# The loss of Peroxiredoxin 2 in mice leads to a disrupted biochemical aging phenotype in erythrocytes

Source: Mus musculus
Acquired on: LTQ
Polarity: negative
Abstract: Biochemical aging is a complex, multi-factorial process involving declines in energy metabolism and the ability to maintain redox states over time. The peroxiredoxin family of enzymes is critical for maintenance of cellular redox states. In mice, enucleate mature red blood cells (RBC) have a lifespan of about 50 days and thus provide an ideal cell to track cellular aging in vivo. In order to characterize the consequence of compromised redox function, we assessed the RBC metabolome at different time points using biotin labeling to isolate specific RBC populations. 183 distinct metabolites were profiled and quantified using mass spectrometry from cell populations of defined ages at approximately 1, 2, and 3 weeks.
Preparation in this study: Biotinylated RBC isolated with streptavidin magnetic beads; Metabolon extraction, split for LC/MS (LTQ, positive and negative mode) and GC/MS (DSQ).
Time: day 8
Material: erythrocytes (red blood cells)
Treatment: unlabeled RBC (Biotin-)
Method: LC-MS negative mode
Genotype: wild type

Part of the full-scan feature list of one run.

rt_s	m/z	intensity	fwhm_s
318	154.2	3.8e3	7
318	571.2	3.2e3	3
319	870.2	1.3e4	14
319	359.3	1.2e4	2
319	167.2	6.6e3	3
319	694.3	5.4e3	3
319	864.3	4.7e3	3
319	382.9	1.2e4	4
319	384.3	1.1e4	3
319	822.2	8.7e3	4
319	388.4	7.8e3	2
319	461.3	7.6e3	4
319	474.4	4.4e3	2
319	639.3	3.0e3	2
320	372.1	1.4e4	2
320	233.2	1.4e4	2
320	175.1	1.4e4	7
320	134.3	1.1e4	7
320	309.2	1.0e4	5
320	364.1	6.6e3	4
320	518.4	4.1e3	3
320	244.2	2.4e3	2
320	423.3	1.1e4	4
320	324.5	8.7e3	2
320	209.2	5.2e3	6
320	322.4	3.9e3	5
320	855.9	1.1e4	4
320	424.6	1.1e4	5
320	275.2	1.0e4	2
320	542.4	7.1e3	2
320	467.5	6.9e3	3
320	287.2	6.0e3	6
320	118.2	5.8e3	3
320	197.2	5.0e3	3
320	245.3	4.9e3	3
320	476.5	4.1e3	2
320	176.2	3.3e3	13
321	367.1	1.3e4	2
321	643.9	1.3e4	2
321	109.1	1.1e4	2
